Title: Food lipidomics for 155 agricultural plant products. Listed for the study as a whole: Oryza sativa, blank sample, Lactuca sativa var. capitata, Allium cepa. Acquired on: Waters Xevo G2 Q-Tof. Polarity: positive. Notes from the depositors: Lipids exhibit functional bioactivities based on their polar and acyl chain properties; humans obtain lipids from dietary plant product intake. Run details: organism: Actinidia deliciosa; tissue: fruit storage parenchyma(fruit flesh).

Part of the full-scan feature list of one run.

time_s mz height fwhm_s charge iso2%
607 207.159 3.8e2 3 - -
607 157.136 2.7e2 2 - -
608 1026.934 8.8e2 4 - -
608 986.874 6.7e2 2 - -
608 946.865 3.1e2 4 - -
608 129.107 2.9e2 2 - -
608 215.019 2.7e2 4 - -
608 1027.907 2.5e2 2 - -
608 891.728 2.4e2 2 - -
609 171.150 4.9e2 9 - -
609 1052.937 2.7e2 3 - -
609 207.164 2.4e2 3 - -
609 111.095 6.0e2 5 - -
609 1012.955 4.5e2 3 - -
609 190.962 4.3e2 1 - -
609 989.860 3.0e2 3 - -
610 199.172 2.3e2 3 - -
610 690.501 5.0e2 2 - -
610 279.159 4.5e2 2 - -
610 338.337 3.1e2 2 - -
610 1027.938 2.2e2 1 1 -
610 167.033 4.3e2 3 - -
610 427.385 2.9e2 5 - -
610 125.111 2.8e2 2 - -
610 142.124 2.6e2 6 - -
611 149.932 7.7e2 14 - -
611 972.871 4.7e2 2 - -
611 892.745 4.1e2 2 - -
611 155.117 4.0e2 3 - -
611 165.134 2.7e2 2 - -
611 1026.931 4.4e2 1 - -
612 896.778 4.9e2 1 - -
612 125.108 4.4e2 2 - -
612 908.885 2.4e2 3 - -
612 111.091 7.2e2 2 - -
612 128.108 4.9e2 1 - -
612 909.864 4.0e2 4 - -
612 999.917 3.2e2 2 - -
613 155.118 3.5e2 2 - -
613 985.912 2.8e2 2 - -
613 517.299 2.8e2 2 - -
613 149.024 8.7e2 7 - -
613 936.890 3.7e2 1 - -
614 188.959 6.0e2 5 - -
614 894.746 3.2e2 3 - -
614 171.147 8.7e2 1 - -
614 147.934 7.0e2 3 - -
614 128.106 6.4e2 3 - -
614 871.581 4.4e2 2 - -
614 961.898 3.9e2 2 - -
614 139.121 3.8e2 5 - -
614 908.860 6.9e2 3 - -
614 219.174 2.4e2 7 - -
615 151.125 3.0e2 2 - -
615 338.353 3.6e2 2 - -
615 1036.945 3.1e2 2 - -
615 156.137 2.9e2 2 - -
615 962.896 4.5e2 3 - -
615 936.892 3.0e2 1 - -
615 155.117 2.4e2 4 - -
616 125.106 6.6e2 1 - -
616 1002.925 5.6e2 4 - -
616 371.306 3.9e2 3 - -
616 215.009 2.5e2 1 - -
616 171.138 3.0e2 3 - -
616 139.124 4.1e2 3 - -
616 1003.974 3.2e2 2 - -
616 129.103 3.9e2 6 - -
616 1001.938 2.4e2 5 - -
617 961.888 8.3e2 6 - -
617 935.881 5.4e2 4 - -
617 890.728 4.6e2 4 - -
617 170.130 1.0e3 17 - -
617 427.380 4.9e2 2 - -
617 114.093 4.3e2 6 - -
617 1052.945 2.3e2 3 - -
617 1011.912 2.5e2 4 - -
618 1027.947 2.7e2 3 - -
618 962.889 3.5e2 3 - -
618 301.220 3.4e2 6 - -
618 714.495 2.3e2 2 - -
619 111.093 9.9e2 5 - -
619 1003.930 3.7e2 2 - -
619 156.136 3.6e2 1 - -
619 139.124 2.3e2 2 - -
619 199.171 3.1e2 2 - -
619 988.945 2.8e2 1 - -
619 167.035 5.7e2 1 - -
619 1028.902 3.5e2 2 - -
619 183.146 3.4e2 2 - -
619 1028.926 5.5e2 2 - -
619 142.123 3.2e2 3 - -
620 236.996 3.7e2 3 - -
620 935.908 3.2e2 3 - -
620 998.914 3.8e2 2 - -
620 1002.937 3.4e2 2 - -
620 215.022 2.4e2 2 - -
620 156.140 2.4e2 5 - -
620 190.959 8.5e2 4 - -
620 149.929 5.9e2 1 - -
620 171.152 5.0e2 5 - -
620 125.110 4.5e2 2 - -
620 892.737 3.2e2 2 1 -
621 923.881 2.9e2 2 - -
621 976.900 2.7e2 2 - -
621 171.139 2.5e2 3 - -
621 999.915 5.9e2 2 - -
621 427.381 6.4e2 1 - -
621 279.162 4.6e2 4 - -
621 934.881 4.4e2 2 - -
621 894.752 3.8e2 2 - -
621 690.515 3.4e2 1 - -
621 392.283 4.8e2 2 - -
621 139.127 4.4e2 2 - -
622 111.096 7.2e2 1 - -
622 714.492 2.8e2 2 - -
622 988.903 5.6e2 3 1 -
622 215.017 2.8e2 3 - -
622 1029.954 2.5e2 3 - -
622 147.930 6.6e2 3 - -
622 129.106 2.8e2 2 - -
622 450.353 4.2e2 1 - -
623 890.705 5.4e2 1 - -
623 1002.934 2.9e2 2 1 -
623 871.580 2.6e2 2 - -
623 167.035 3.5e2 4 - -
623 219.181 2.5e2 4 - -
623 118.087 3.4e2 2 - -
623 987.902 6.2e2 4 - -
623 894.739 3.4e2 2 - -
624 129.102 4.2e2 2 - -
624 207.157 2.9e2 2 - -
624 125.111 3.7e2 2 - -
624 961.867 4.4e2 3 - -
625 898.771 5.8e2 2 - -
625 427.375 4.1e2 3 - -
625 301.214 3.5e2 4 - -
625 986.902 6.2e2 1 - -
625 114.092 4.4e2 10 - -
625 962.896 4.1e2 4 - -
625 922.866 3.1e2 1 - -
625 714.500 3.0e2 2 - -
626 190.953 5.1e2 2 - -
626 153.100 2.6e2 2 - -
626 149.024 7.8e2 4 - -
626 1002.914 4.4e2 3 - -
626 215.013 3.5e2 2 - -
626 894.769 2.5e2 6 - -
626 155.117 2.4e2 2 - -
626 986.914 8.0e2 2 - -
626 156.141 2.9e2 2 - -
626 118.088 2.4e2 3 - -
627 427.369 5.6e2 2 - -
627 338.337 4.3e2 4 - -
627 129.109 2.4e2 2 - -
627 986.896 6.3e2 4 - -
627 199.167 3.0e2 2 - -
627 923.876 3.0e2 1 - -
627 147.932 9.1e2 7 - -
627 125.104 3.9e2 1 - -
627 922.858 3.4e2 2 - -
627 155.120 2.6e2 1 - -
628 301.218 4.3e2 2 - -
628 219.177 3.7e2 2 - -
628 986.871 3.1e2 2 - -
628 190.962 6.8e2 2 - -
628 167.036 4.1e2 3 - -
628 171.146 3.5e2 2 - -
629 142.124 2.7e2 3 - -
629 128.110 5.1e2 5 - -
629 170.153 3.2e2 1 - -
629 156.137 2.5e2 3 - -
629 169.137 9.9e2 3 - -
629 151.123 5.3e2 2 - -
629 1028.949 2.5e2 3 - -
630 338.341 5.1e2 2 - -
630 878.795 2.7e2 2 - -
630 147.936 6.3e2 4 - -
630 183.151 4.7e2 4 - -
630 923.888 2.3e2 1 - -
630 896.760 2.3e2 2 - -
631 149.933 1.0e3 13 - -
631 155.123 3.4e2 2 - -
631 118.090 2.7e2 4 - -
631 450.358 2.4e2 2 - -
631 183.148 4.7e2 2 - -
631 1240.326 2.8e2 2 - -
631 890.708 5.9e2 2 - -
631 949.880 3.4e2 2 - -
631 891.733 3.1e2 3 1 -
631 158.157 2.7e2 2 - -
632 147.929 5.8e2 2 - -
632 172.172 4.7e2 2 - -
632 190.958 6.0e2 5 - -
632 128.107 4.3e2 2 - -
632 1012.921 2.9e2 2 - -
632 149.018 2.7e2 2 - -
632 450.368 2.6e2 4 - -
632 102.092 2.4e2 2 - -
632 986.909 4.9e2 2 1 -
632 139.122 4.5e2 2 - -
632 896.749 3.8e2 2 - -
632 217.111 3.2e2 3 - -
632 392.296 2.7e2 2 - -
633 129.100 4.4e2 1 - -
633 114.095 4.2e2 5 - -
633 183.154 3.7e2 2 - -
633 147.932 6.6e2 2 - -
633 301.219 4.5e2 2 - -
633 890.726 4.6e2 2 - -
633 165.143 2.3e2 1 - -
634 190.966 4.7e2 2 - -
634 125.110 4.4e2 3 - -
634 139.125 4.4e2 2 - -
634 714.498 3.1e2 3 - -
634 129.103 3.6e2 4 - -
634 215.017 3.2e2 4 - -
634 392.282 3.2e2 2 - -
634 1028.941 2.8e2 2 - -
634 149.028 9.0e2 2 - -
635 986.905 5.2e2 2 - -
635 167.039 2.3e2 2 - -
635 1012.904 4.7e2 4 - -
635 183.149 4.4e2 3 - -
635 338.339 2.8e2 4 - -
635 158.152 2.5e2 1 - -
635 1053.968 4.3e2 2 - -
635 147.936 3.6e2 1 - -
636 190.960 6.0e2 3 - -
636 115.077 3.0e2 2 - -
636 111.095 7.6e2 5 - -
636 155.118 4.7e2 3 - -
636 1013.913 5.8e2 1 - -
636 279.157 4.4e2 3 - -
636 1239.852 2.3e2 3 - -
637 151.123 8.0e2 1 - -
637 188.959 7.6e2 21 - -
637 149.929 5.3e2 2 - -
637 890.714 4.3e2 2 - -
637 215.022 2.6e2 3 - -
637 111.093 9.5e2 9 - -
637 206.156 3.4e2 3 - -
637 963.907 2.7e2 3 - -
638 1012.924 8.0e2 1 - -
638 167.034 3.2e2 3 - -
638 170.130 9.8e2 10 - -
638 171.151 3.5e2 2 - -
638 158.155 2.4e2 2 - -
638 118.090 2.4e2 3 - -
638 139.125 4.7e2 2 - -
638 129.097 4.7e2 2 - -
638 279.161 2.7e2 3 - -
638 183.152 6.6e2 4 - -
638 978.916 2.4e2 3 - -
639 450.358 6.7e2 4 - -
639 1013.935 5.4e2 3 - -
639 285.223 2.4e2 2 - -
639 147.933 8.8e2 6 - -
639 338.334 2.7e2 2 - -
640 125.107 6.6e2 2 - -
640 188.963 4.4e2 1 - -
640 248.160 4.0e2 2 - -
640 171.127 3.8e2 2 - -
640 129.107 3.3e2 5 - -
640 392.291 3.3e2 5 - -
640 301.216 3.1e2 4 - -
640 894.747 3.6e2 3 - -
640 155.115 7.1e2 2 - -
641 114.091 3.4e2 4 - -
641 183.148 3.7e2 2 - -
641 892.742 3.4e2 2 - -
641 897.778 3.2e2 1 - -
641 111.089 2.8e2 3 - -
641 190.959 5.2e2 1 - -
642 114.095 3.2e2 2 - -
642 301.221 2.8e2 2 - -
642 128.110 5.4e2 3 - -
642 142.124 2.7e2 2 - -
643 137.107 2.3e2 2 - -
643 962.912 3.4e2 2 - -
643 937.900 3.2e2 4 - -
643 936.908 3.9e2 2 - -
643 129.102 2.9e2 2 - -
643 427.373 6.0e2 3 - -
643 188.963 3.1e2 2 - -
643 894.762 2.5e2 3 - -
644 170.133 8.1e2 3 - -
644 156.137 3.3e2 2 - -
644 392.295 7.1e2 2 - -
644 190.952 4.9e2 2 - -
644 199.173 2.7e2 2 - -
645 129.105 4.2e2 2 - -
645 190.960 6.8e2 4 - -
645 962.920 5.2e2 4 - -
645 301.218 4.2e2 2 - -
645 427.379 3.8e2 3 - -
645 890.737 2.8e2 1 - -
646 167.035 8.8e2 1 - -
646 114.092 3.8e2 1 - -
646 450.350 3.7e2 2 - -
646 988.938 3.7e2 2 - -
646 896.774 3.2e2 3 - -
646 871.566 2.6e2 3 1 -
646 206.153 2.6e2 1 - -
646 963.913 5.8e2 2 - -
646 279.161 3.8e2 1 - -
647 338.342 3.9e2 3 - -
647 151.124 3.8e2 4 - -
647 989.903 2.8e2 2 - -
647 155.116 2.5e2 3 - -
647 450.358 2.4e2 2 - -
647 129.107 2.5e2 1 - -
648 215.022 3.2e2 3 - -
648 125.112 2.8e2 1 - -
648 1029.962 2.6e2 2 - -
648 114.091 3.8e2 1 - -
648 392.294 3.3e2 2 - -
648 892.734 2.9e2 1 - -
648 111.094 8.8e2 2 - -
648 183.147 3.4e2 1 - -
649 188.958 7.7e2 9 - -
649 171.151 4.7e2 2 - -
649 137.110 3.6e2 1 - -
650 989.926 3.8e2 3 - -
650 890.714 3.7e2 3 - -
650 129.108 2.9e2 3 - -
650 1241.843 4.6e2 2 - -
650 151.127 2.4e2 2 - -
651 129.103 3.4e2 2 - -
651 190.959 7.5e2 4 - -
651 825.769 3.9e2 1 - -
651 392.284 3.5e2 1 - -
651 427.366 2.8e2 2 - -
651 158.155 2.4e2 4 - -
652 114.091 3.5e2 2 - -
652 950.898 4.2e2 2 - -
652 151.120 3.8e2 3 - -
652 155.114 2.3e2 3 - -
652 427.386 4.1e2 3 - -
652 890.739 3.2e2 2 - -
652 219.168 2.5e2 2 - -
652 892.727 5.4e2 2 - -
652 139.045 3.0e2 2 - -
652 988.952 2.9e2 2 - -
652 338.337 2.7e2 2 - -
652 137.109 2.5e2 8 - -
653 450.344 4.5e2 2 - -
653 988.907 4.1e2 2 - -
653 114.094 3.2e2 3 - -
653 149.024 9.9e2 24 - -
653 129.098 3.3e2 3 - -
653 1030.961 2.8e2 1 - -
654 279.163 4.5e2 4 - -
654 392.289 3.7e2 3 - -
654 149.933 1.0e3 2 - -
654 125.104 4.8e2 2 - -
654 139.124 4.5e2 2 - -
654 142.127 3.1e2 2 - -
655 158.159 3.7e2 3 - -
655 129.065 2.5e2 2 - -
655 428.383 2.4e2 2 - -
655 156.138 2.4e2 4 - -
656 147.934 5.7e2 2 - -
656 450.353 3.5e2 3 - -
656 714.520 3.0e2 2 - -
656 151.127 2.6e2 3 - -
656 690.490 2.6e2 2 - -
656 118.088 3.9e2 1 - -
656 114.094 3.7e2 4 - -
656 338.341 2.3e2 3 - -
656 207.158 3.5e2 1 - -
657 149.933 9.4e2 2 - -
657 171.154 3.9e2 3 - -
658 188.957 6.9e2 11 - -
658 139.121 5.0e2 2 - -
658 392.285 2.9e2 2 - -
658 151.124 3.5e2 4 - -
658 199.176 3.7e2 2 - -
658 215.017 3.4e2 3 - -
659 195.121 3.6e2 4 - -
659 142.122 3.5e2 6 - -
659 167.034 3.4e2 3 - -
659 950.902 2.9e2 4 - -
659 111.093 7.1e2 7 - -
659 151.102 4.4e2 2 - -
660 392.285 3.6e2 2 - -
660 158.157 3.1e2 1 - -
660 139.127 2.7e2 4 - -
660 125.108 4.6e2 14 - -
660 171.148 4.2e2 2 - -
660 129.106 2.8e2 6 - -
661 450.343 4.0e2 2 - -
661 156.137 3.0e2 4 - -
661 111.088 3.3e2 2 - -
661 893.757 4.4e2 3 - -
662 118.089 4.8e2 2 - -
662 167.038 4.5e2 2 - -
663 427.377 6.8e2 4 - -
663 199.168 2.5e2 5 - -
663 188.960 6.3e2 2 - -
